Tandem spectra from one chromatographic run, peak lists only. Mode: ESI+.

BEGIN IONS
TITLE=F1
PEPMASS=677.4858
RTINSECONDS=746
303.230 999
321.242 983
339.249 558
322.244 285
304.235 204
285.217 140
340.255 132
301.215 65
167.101 60
323.252 52
END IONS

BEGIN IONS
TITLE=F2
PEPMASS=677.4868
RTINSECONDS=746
321.240 999
303.231 795
339.253 558
304.238 204
322.245 187
340.256 167
285.216 78
305.234 55
286.226 49
185.112 45
END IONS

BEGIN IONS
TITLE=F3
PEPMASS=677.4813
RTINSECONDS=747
321.241 999
303.230 875
339.253 506
304.233 272
322.242 210
340.258 129
285.220 100
301.211 89
319.226 87
286.219 71
END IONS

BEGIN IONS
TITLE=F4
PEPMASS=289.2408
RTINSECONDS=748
95.086 999
81.069 523
107.088 367
123.117 295
109.101 291
121.099 286
149.132 210
67.054 186
93.070 163
161.133 161
END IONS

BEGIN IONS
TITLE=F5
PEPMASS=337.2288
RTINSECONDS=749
119.086 999
161.132 860
95.086 816
121.101 805
109.101 694
81.069 651
107.087 576
303.233 523
159.114 489
93.068 474
END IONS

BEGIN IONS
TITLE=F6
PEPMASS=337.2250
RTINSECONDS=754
107.084 999
135.116 860
109.100 781
119.085 780
95.086 754
81.069 746
137.097 703
93.070 659
303.227 592
133.100 569
END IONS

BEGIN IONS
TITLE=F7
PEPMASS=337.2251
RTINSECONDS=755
107.085 999
93.069 888
81.068 749
137.096 710
119.084 665
95.085 656
121.100 654
109.101 619
133.101 576
135.116 514
END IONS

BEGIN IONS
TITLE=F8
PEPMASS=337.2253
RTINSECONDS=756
137.095 999
119.085 875
107.086 771
95.085 722
109.101 656
121.101 604
93.070 593
135.115 492
81.070 446
165.090 434
END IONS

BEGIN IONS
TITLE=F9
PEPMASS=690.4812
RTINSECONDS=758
337.237 999
319.225 461
338.242 219
301.214 95
320.230 84
354.265 80
165.089 38
302.215 31
339.251 29
321.237 23
END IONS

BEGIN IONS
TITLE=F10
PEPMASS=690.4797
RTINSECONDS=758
337.236 999
319.226 446
338.242 218
301.215 119
320.228 110
321.244 61
354.263 59
339.242 34
303.230 29
165.091 26
END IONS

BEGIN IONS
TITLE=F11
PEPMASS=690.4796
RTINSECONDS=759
337.237 999
319.225 515
338.237 181
301.216 134
320.230 93
354.267 76
303.230 39
302.212 36
165.089 33
321.234 27
END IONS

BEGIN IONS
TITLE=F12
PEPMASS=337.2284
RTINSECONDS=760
137.096 999
107.085 765
95.086 706
119.085 600
121.100 569
109.101 567
135.116 495
165.090 453
133.102 440
93.070 413
END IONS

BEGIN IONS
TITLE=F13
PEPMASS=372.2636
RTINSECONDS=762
247.169 999
303.232 539
81.068 416
95.085 339
201.165 337
123.118 332
119.084 251
163.145 237
161.134 234
257.224 225
END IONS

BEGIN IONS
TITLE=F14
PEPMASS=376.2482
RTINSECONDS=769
302.187 999
293.189 592
292.197 568
209.125 297
358.255 241
303.191 181
275.176 85
126.057 76
208.160 64
294.183 60
END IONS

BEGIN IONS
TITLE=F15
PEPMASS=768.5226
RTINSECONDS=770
376.259 999
393.286 701
377.259 277
394.297 199
376.396 49
378.257 43
377.719 42
519.691 41
659.657 41
END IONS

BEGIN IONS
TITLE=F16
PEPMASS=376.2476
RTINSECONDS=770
302.185 999
293.188 784
292.202 605
209.131 283
303.193 226
358.251 145
218.131 135
275.172 102
294.189 80
210.120 64
END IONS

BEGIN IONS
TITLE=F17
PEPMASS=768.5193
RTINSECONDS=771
376.258 999
393.286 713
394.284 252
377.260 233
395.289 50
376.425 29
378.960 27
389.084 26
378.260 24
END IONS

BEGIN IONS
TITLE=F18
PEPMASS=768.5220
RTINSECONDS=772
376.259 999
393.284 747
377.263 300
394.289 187
378.274 31
395.293 27
378.436 23
END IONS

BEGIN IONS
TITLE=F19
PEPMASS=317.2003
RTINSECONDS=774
229.123 999
107.084 670
95.085 483
81.070 432
93.070 431
159.119 361
119.086 360
105.069 311
121.101 286
147.115 276
END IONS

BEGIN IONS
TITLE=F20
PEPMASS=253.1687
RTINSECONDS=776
95.012 999
85.065 268
107.086 234
93.071 178
135.080 149
91.057 114
79.054 83
109.098 78
81.069 78
133.102 68
END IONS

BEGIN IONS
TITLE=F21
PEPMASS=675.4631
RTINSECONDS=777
339.253 999
319.224 657
301.215 282
320.230 243
303.229 220
340.262 218
302.224 125
321.237 122
337.239 80
273.224 54
END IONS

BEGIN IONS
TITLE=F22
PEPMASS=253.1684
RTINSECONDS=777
95.012 999
107.084 364
85.064 324
81.069 185
93.068 168
67.053 140
79.053 132
135.080 129
105.072 120
97.026 88
END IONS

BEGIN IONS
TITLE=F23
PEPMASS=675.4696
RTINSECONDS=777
339.252 999
319.224 469
301.219 249
340.254 243
321.242 146
320.229 112
337.236 101
303.230 99
302.222 67
304.259 55
END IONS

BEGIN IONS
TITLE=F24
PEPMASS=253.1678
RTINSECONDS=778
95.012 999
85.064 495
107.086 410
81.070 375
135.080 308
93.068 295
79.052 218
109.100 207
95.087 169
105.070 159
END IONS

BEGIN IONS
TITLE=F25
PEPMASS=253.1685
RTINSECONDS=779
95.013 999
85.064 724
107.086 695
81.069 401
93.069 351
135.080 274
79.055 255
105.071 198
69.070 194
91.053 155
END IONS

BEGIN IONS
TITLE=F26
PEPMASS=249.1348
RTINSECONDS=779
95.012 999
147.081 158
83.048 136
81.070 81
79.051 60
129.068 55
145.098 54
109.064 51
151.074 51
119.086 45
END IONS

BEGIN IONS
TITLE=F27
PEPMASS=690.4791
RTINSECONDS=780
319.226 999
301.216 194
320.233 177
335.219 69
337.239 68
273.223 64
317.210 44
255.205 41
302.218 38
302.258 34
END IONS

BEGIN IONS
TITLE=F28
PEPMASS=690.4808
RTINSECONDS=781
319.226 999
320.233 248
301.217 198
354.260 74
273.221 62
255.212 61
337.241 59
302.217 54
335.221 39
283.201 37
END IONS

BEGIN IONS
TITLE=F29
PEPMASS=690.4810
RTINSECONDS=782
319.225 999
320.232 252
301.219 222
354.261 93
255.212 63
337.230 58
302.218 51
273.221 45
274.226 25
335.222 24
END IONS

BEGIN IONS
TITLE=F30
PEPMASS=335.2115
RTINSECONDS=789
127.039 999
229.124 592
121.101 488
93.069 388
81.069 314
107.085 281
135.114 273
230.127 248
133.101 205
105.069 194
END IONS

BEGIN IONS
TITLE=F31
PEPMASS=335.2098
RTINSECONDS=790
229.122 999
127.039 585
230.125 370
121.101 320
93.071 253
81.070 219
95.085 209
119.083 180
135.123 166
147.115 162
END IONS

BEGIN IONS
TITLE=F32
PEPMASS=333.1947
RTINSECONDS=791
229.122 999
230.123 148
127.039 131
121.101 76
243.137 71
93.069 53
95.083 50
287.199 49
175.149 48
315.200 40
END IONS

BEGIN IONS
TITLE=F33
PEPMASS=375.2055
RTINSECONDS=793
95.049 999
201.129 842
83.050 638
315.193 592
191.140 468
113.096 262
67.054 251
297.188 221
173.132 211
95.084 188
END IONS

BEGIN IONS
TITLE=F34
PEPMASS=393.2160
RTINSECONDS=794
191.142 999
219.134 810
376.259 798
201.128 575
297.171 563
95.049 555
133.099 297
175.149 285
119.086 262
173.131 246
END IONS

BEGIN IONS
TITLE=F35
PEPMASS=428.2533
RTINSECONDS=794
201.128 999
191.140 720
95.048 646
113.095 571
297.173 543
315.192 474
375.213 435
237.148 404
219.139 385
175.146 341
END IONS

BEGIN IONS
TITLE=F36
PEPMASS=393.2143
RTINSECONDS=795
191.142 999
376.258 885
297.168 809
95.049 643
201.125 597
219.139 486
133.100 475
175.146 429
251.168 263
377.265 236
END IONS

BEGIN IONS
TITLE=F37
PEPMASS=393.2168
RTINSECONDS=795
191.142 999
201.128 624
219.137 614
376.260 598
95.051 581
297.172 493
133.101 322
175.149 305
119.084 228
255.164 224
END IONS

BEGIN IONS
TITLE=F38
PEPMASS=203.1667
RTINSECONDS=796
105.069 999
119.084 671
95.085 542
91.054 319
133.100 280
81.070 214
67.055 208
107.087 196
147.118 178
93.070 157
END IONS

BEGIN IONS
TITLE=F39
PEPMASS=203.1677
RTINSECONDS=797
105.070 999
119.085 545
91.054 542
95.086 486
147.116 257
67.054 251
81.071 242
133.100 223
107.089 176
121.100 175
END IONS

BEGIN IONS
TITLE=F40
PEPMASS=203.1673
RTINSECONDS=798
105.070 999
95.085 710
119.086 653
133.099 437
147.116 412
81.069 364
107.087 310
91.054 289
79.055 239
109.100 212
END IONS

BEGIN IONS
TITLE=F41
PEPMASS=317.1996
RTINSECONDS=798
151.075 999
95.086 925
81.068 766
109.101 555
107.086 534
135.116 484
119.085 477
121.100 477
165.089 462
105.069 434
END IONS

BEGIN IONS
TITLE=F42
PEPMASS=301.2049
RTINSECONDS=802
217.157 999
121.100 689
123.079 559
81.070 440
119.086 396
159.116 384
105.069 348
218.159 292
199.144 284
107.086 241
END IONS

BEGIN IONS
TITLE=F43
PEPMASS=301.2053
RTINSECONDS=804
217.157 999
123.079 530
81.069 507
121.100 396
199.147 309
161.131 297
107.088 288
119.085 282
159.116 280
97.062 272
END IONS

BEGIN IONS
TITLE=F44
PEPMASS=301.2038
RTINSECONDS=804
217.159 999
121.099 443
81.070 402
105.070 350
199.146 334
119.086 299
123.079 268
107.086 241
218.160 238
95.087 225
END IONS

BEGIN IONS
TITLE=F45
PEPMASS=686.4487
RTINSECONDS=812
335.222 999
317.209 308
336.226 182
299.206 85
318.214 54
352.253 50
193.117 43
337.231 36
135.119 30
301.216 25
END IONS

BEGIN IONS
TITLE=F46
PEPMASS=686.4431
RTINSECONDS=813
335.220 999
317.209 376
336.223 262
318.212 161
299.198 75
352.240 46
337.224 39
229.137 38
85.083 36
615.376 31
END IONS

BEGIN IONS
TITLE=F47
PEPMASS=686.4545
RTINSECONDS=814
335.222 999
317.212 483
336.221 347
318.208 100
352.258 79
273.221 63
229.117 57
299.223 57
337.232 57
274.225 48
END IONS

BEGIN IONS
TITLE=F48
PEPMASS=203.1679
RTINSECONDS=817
105.071 999
119.085 529
147.117 353
91.055 234
133.101 192
93.068 166
95.085 155
81.070 136
145.102 129
107.084 127
END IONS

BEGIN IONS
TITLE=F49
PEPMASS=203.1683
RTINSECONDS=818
105.069 999
119.084 576
147.117 510
131.083 275
133.099 245
91.054 238
79.054 145
81.070 125
107.086 120
109.100 117
END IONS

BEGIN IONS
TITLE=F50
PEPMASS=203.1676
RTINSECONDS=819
105.070 999
119.087 502
147.115 404
95.084 279
131.086 217
145.100 213
133.103 180
91.055 150
93.071 133
67.055 113
END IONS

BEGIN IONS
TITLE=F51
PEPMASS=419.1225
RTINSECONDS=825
389.093 999
404.103 717
386.118 406
390.129 282
343.124 272
END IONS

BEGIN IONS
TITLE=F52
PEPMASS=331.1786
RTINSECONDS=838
245.116 999
246.119 181
313.178 113
227.106 107
246.165 70
174.134 69
233.162 61
239.093 61
99.081 58
243.136 57
END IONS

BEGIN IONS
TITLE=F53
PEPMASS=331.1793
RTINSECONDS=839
245.116 999
246.122 290
171.091 137
189.130 77
217.125 77
203.109 76
225.128 65
227.106 65
113.106 64
161.093 63
END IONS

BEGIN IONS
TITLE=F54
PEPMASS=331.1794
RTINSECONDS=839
245.116 999
246.119 126
227.099 88
217.123 81
243.098 77
257.114 71
215.103 68
177.085 63
161.097 61
233.118 60
END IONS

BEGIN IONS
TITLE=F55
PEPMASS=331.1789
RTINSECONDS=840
245.117 999
246.121 247
189.090 64
113.095 61
161.096 60
217.123 60
225.129 56
187.072 55
227.105 55
141.090 51
END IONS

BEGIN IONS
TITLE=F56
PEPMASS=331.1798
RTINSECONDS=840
245.117 999
246.122 153
331.184 132
217.115 120
313.184 78
207.110 65
189.101 65
71.048 64
113.096 64
243.136 62
END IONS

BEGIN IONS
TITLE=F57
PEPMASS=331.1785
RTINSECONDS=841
245.117 999
246.118 201
189.086 135
217.120 111
243.097 90
313.175 82
161.100 76
207.104 71
233.113 71
227.108 64
END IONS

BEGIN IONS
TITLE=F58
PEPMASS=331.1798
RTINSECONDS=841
245.117 999
246.121 146
161.095 92
243.138 91
217.128 83
227.107 77
143.105 65
189.088 61
243.108 60
225.128 55
END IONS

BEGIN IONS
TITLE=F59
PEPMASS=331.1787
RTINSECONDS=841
245.116 999
246.117 245
189.090 140
243.136 109
227.107 108
217.124 80
161.096 69
95.083 68
257.116 66
232.134 65
END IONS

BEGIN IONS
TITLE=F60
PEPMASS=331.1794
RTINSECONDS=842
245.116 999
246.122 187
243.136 99
227.105 73
199.113 73
233.116 62
217.127 61
113.097 60
189.087 51
99.078 49
END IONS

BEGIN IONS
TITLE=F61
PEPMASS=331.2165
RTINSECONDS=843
245.116 999
243.136 237
246.119 198
217.127 136
113.092 118
233.110 92
227.108 86
189.097 83
199.108 69
95.084 65
END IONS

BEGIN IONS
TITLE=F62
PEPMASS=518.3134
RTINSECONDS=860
184.072 999
104.107 581
258.098 84
105.106 74
335.240 61
151.082 55
500.336 55
185.077 54
86.101 47
501.309 45
END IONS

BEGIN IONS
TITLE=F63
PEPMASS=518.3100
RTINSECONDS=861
184.073 999
104.105 699
185.077 99
86.099 56
500.330 52
105.109 47
END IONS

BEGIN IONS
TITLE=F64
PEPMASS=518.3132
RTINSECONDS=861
184.074 999
104.107 753
518.320 323
105.109 80
185.072 71
500.312 49
86.093 43
END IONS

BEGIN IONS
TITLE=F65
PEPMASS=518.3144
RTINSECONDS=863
104.106 999
184.073 879
500.294 59
86.099 57
258.100 50
185.078 43
235.185 40
END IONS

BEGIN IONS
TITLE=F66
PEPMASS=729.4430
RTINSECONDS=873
347.223 999
365.228 390
315.195 337
348.221 279
366.238 126
333.195 90
289.213 67
297.181 66
329.234 63
135.127 62
END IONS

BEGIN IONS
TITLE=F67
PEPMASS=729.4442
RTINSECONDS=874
347.221 999
315.199 242
365.232 212
348.226 174
333.197 144
289.220 75
366.238 62
333.267 56
297.190 54
316.194 53
END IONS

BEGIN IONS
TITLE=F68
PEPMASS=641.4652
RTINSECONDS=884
303.230 999
304.234 270
149.132 219
285.221 154
257.225 139
109.100 118
81.070 105
123.117 87
121.100 82
247.174 77
END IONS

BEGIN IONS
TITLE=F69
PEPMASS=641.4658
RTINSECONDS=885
303.233 999
304.233 197
149.132 182
121.101 153
257.227 142
285.220 135
247.168 125
193.121 98
109.101 92
95.084 82
END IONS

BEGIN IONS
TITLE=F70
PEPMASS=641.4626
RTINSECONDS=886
303.231 999
304.233 225
149.131 185
285.221 179
121.101 124
257.227 103
109.101 99
247.170 87
193.122 81
123.118 72
END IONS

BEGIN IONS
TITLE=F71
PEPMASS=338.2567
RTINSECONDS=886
121.100 999
149.132 568
95.086 548
81.069 527
161.131 405
107.085 333
109.102 312
173.134 292
135.117 290
145.104 264
END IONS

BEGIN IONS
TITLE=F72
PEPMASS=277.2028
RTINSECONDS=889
93.070 999
79.054 564
107.085 445
81.071 434
95.085 366
121.101 353
135.118 298
91.053 296
109.101 222
67.053 181
END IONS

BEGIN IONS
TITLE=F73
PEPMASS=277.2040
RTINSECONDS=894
93.070 999
79.054 713
107.085 667
121.100 402
67.055 308
135.117 290
91.054 264
95.084 245
105.068 177
109.102 166
END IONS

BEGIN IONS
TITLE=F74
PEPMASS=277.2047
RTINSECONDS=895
93.070 999
79.054 818
121.100 339
107.086 321
81.070 299
67.053 279
135.118 257
91.056 234
77.036 193
95.086 190
END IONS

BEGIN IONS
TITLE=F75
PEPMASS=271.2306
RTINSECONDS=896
81.070 999
95.085 727
121.101 639
109.102 621
107.085 593
135.117 577
93.069 504
105.068 486
133.100 466
123.117 398
END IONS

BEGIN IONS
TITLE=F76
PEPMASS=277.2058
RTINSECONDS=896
93.070 999
79.054 493
107.086 326
121.102 306
91.055 282
81.067 281
67.053 271
135.117 257
95.086 220
105.068 140
END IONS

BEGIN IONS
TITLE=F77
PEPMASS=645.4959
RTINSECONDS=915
305.248 999
306.250 191
141.090 112
287.234 95
109.100 92
195.139 66
123.116 65
95.086 65
259.244 61
151.147 55
END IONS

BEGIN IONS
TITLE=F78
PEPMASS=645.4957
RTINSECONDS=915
305.248 999
306.250 230
287.237 118
109.101 94
141.091 93
259.242 87
95.086 68
123.117 68
151.149 57
165.165 54
END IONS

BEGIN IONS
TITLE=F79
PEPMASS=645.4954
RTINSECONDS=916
305.247 999
306.250 187
287.236 130
109.101 79
141.092 71
259.240 60
165.163 56
95.085 53
123.116 46
269.227 36
END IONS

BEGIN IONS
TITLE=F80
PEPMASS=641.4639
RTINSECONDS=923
303.230 999
304.234 211
285.222 108
257.225 74
247.169 56
149.133 55
193.123 54
305.242 49
163.148 43
179.110 41
END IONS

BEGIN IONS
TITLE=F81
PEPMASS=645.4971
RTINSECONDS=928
305.247 999
306.251 192
287.236 115
109.101 97
141.090 95
123.116 66
95.085 61
259.242 61
165.164 49
151.148 43
END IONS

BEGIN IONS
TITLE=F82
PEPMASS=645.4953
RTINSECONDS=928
305.247 999
306.250 172
287.237 107
109.101 87
141.091 82
259.241 67
95.085 65
123.117 56
165.164 56
151.148 43
END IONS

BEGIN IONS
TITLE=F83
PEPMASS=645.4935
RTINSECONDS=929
305.246 999
306.250 205
287.236 121
109.101 93
141.090 87
259.242 67
95.085 61
123.116 61
165.163 54
151.147 45
END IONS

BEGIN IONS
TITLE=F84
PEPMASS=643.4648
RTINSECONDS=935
305.245 999
287.235 189
306.248 135
303.234 129
141.089 115
123.116 94
109.100 90
259.236 81
95.087 76
165.162 70
END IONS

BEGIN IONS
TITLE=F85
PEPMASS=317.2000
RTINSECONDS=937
213.128 999
177.089 676
219.138 503
231.139 476
99.081 349
151.074 274
159.079 187
191.105 148
189.093 133
214.134 113
END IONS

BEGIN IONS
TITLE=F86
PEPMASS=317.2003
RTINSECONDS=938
213.128 999
219.138 592
177.091 563
231.139 406
99.079 283
159.080 215
151.078 204
214.133 201
137.061 195
189.089 185
END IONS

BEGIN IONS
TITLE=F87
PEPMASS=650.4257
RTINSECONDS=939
317.210 999
318.214 289
219.139 167
299.204 69
334.245 58
231.141 35
127.113 27
220.138 19
99.079 16
319.216 16
END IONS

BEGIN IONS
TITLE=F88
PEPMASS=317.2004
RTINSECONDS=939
213.128 999
177.091 684
219.137 597
231.138 576
191.105 248
99.080 222
151.076 213
189.090 208
159.081 176
214.131 170
END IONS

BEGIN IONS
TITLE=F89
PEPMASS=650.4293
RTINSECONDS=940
317.210 999
318.214 201
219.135 122
334.239 57
299.199 38
319.213 34
231.138 24
335.245 16
191.103 15
177.086 14
END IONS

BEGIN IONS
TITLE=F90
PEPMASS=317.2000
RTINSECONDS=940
213.128 999
177.091 707
231.138 636
219.138 552
191.107 232
151.075 231
99.081 221
159.080 176
189.090 153
214.132 148
END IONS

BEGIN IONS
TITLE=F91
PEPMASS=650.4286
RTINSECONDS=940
317.210 999
318.213 225
219.138 130
334.236 35
299.200 30
231.136 25
220.138 24
319.217 18
177.089 18
99.082 16
END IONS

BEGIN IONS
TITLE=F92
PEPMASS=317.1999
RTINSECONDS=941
213.127 999
177.091 673
231.138 596
219.138 559
191.105 244
99.080 233
159.080 192
151.075 192
214.130 142
189.092 140
END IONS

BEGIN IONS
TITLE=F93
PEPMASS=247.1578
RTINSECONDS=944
145.101 999
201.165 668
191.107 331
107.086 313
93.070 271
121.100 197
131.087 196
95.085 179
159.115 175
173.128 173
END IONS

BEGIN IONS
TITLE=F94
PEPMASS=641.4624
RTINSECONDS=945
303.231 999
247.170 396
304.234 234
257.225 103
95.085 95
248.170 83
285.222 79
149.135 60
137.132 58
179.107 57
END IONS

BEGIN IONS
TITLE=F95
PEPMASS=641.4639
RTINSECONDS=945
303.233 999
247.168 430
304.236 244
95.084 153
257.231 118
248.173 94
123.117 90
109.100 72
285.223 72
179.105 69
END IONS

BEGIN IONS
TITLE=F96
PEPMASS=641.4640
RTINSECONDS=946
303.229 999
247.169 398
304.234 233
95.085 106
109.100 96
257.225 96
123.118 90
285.220 81
179.107 70
248.171 65
END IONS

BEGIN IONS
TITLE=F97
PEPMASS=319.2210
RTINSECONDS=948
151.076 999
177.091 588
213.129 519
191.104 406
137.058 375
219.137 245
189.091 211
231.139 211
178.094 206
232.137 189
END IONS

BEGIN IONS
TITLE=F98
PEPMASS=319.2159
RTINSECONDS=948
151.074 999
137.057 300
191.106 265
177.091 251
213.126 240
231.136 171
219.138 163
99.079 131
217.119 122
171.078 116
END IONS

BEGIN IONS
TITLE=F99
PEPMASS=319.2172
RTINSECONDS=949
151.076 999
137.059 421
177.092 301
191.109 216
213.126 190
189.090 152
217.121 114
152.077 114
133.064 105
171.080 105
END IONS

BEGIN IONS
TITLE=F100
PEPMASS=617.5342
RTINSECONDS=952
291.268 999
109.101 619
273.262 202
95.084 185
292.269 160
177.167 138
149.132 133
123.115 128
163.147 123
151.152 120
END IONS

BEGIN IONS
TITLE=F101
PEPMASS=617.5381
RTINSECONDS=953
291.267 999
109.101 751
273.262 503
149.131 303
163.146 278
95.085 233
274.262 219
292.262 217
137.131 184
271.240 165
END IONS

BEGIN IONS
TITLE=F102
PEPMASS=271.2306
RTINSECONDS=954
81.070 999
95.084 802
107.085 675
109.102 571
105.071 545
119.086 526
149.131 405
147.116 403
93.069 376
135.116 360
END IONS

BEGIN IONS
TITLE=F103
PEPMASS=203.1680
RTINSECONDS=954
105.070 999
147.117 673
119.085 648
91.053 508
95.086 416
133.101 391
79.052 352
81.069 293
93.071 276
67.053 253
END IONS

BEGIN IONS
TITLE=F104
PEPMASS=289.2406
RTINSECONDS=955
109.101 999
81.070 848
95.086 785
135.117 579
107.086 507
93.069 437
119.087 297
111.117 279
121.101 268
69.071 260
END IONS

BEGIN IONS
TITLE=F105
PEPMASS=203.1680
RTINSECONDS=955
105.069 999
147.117 603
119.084 525
91.054 462
133.101 394
95.085 288
81.069 249
109.102 249
67.054 248
107.086 218
END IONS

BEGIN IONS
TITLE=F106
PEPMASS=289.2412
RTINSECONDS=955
95.085 999
81.070 997
109.101 848
135.116 707
107.085 583
93.071 437
119.084 377
69.071 370
111.116 367
121.100 358
END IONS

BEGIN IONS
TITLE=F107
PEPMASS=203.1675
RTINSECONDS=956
105.070 999
119.084 719
147.117 617
91.055 471
133.101 454
95.086 333
81.070 297
93.069 245
109.101 212
107.085 196
END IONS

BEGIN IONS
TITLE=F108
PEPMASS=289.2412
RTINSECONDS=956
81.069 999
95.085 739
135.117 701
109.102 693
93.070 519
111.115 428
69.069 423
107.085 411
123.115 389
149.131 374
END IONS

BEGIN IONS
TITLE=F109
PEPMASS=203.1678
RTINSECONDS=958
105.070 999
147.116 596
119.085 472
91.054 431
133.101 352
95.086 287
81.069 274
109.100 208
93.070 187
79.053 183
END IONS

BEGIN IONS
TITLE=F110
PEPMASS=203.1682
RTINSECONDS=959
105.070 999
119.085 512
147.117 454
91.054 432
133.101 360
95.085 300
81.070 235
67.054 183
93.070 181
107.086 155
END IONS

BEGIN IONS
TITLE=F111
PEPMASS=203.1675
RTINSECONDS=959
105.070 999
147.116 544
119.085 532
91.054 435
133.102 384
81.070 299
95.085 246
93.070 219
109.101 217
67.054 179
END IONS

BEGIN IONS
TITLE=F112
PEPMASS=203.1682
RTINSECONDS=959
105.070 999
147.117 522
91.054 448
119.086 427
133.100 281
95.085 249
81.069 233
67.055 203
93.070 181
109.101 172
END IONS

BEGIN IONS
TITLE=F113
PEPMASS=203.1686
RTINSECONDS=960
105.070 999
147.117 561
119.085 469
91.054 385
133.102 324
95.085 244
81.069 232
93.070 203
107.086 168
109.101 153
END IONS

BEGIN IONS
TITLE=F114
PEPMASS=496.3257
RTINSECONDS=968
184.074 999
104.106 579
185.075 90
105.112 71
183.118 59
419.312 52
479.317 52
END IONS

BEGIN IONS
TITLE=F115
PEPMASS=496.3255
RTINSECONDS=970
184.072 999
104.107 772
147.084 95
185.074 91
171.124 62
105.122 61
109.129 61
420.337 54
END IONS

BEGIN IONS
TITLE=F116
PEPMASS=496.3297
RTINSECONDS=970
184.074 999
104.107 677
185.080 118
86.096 114
478.338 89
301.218 83
313.292 56
119.055 42
END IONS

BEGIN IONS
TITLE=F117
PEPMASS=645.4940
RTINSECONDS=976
305.247 999
287.237 447
181.121 214
306.250 192
111.116 186
123.116 168
81.069 140
137.131 127
165.165 120
259.243 118
END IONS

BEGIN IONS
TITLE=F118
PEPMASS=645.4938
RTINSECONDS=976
305.248 999
287.237 387
306.252 198
181.122 192
123.116 160
111.116 156
81.069 137
259.240 133
137.132 117
141.090 111
END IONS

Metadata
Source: Eremophila freelingii
Acquired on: micrOTOF-Q II
Setting: eremean
Phylogenetic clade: h11
Material: leaf extract
Dataset: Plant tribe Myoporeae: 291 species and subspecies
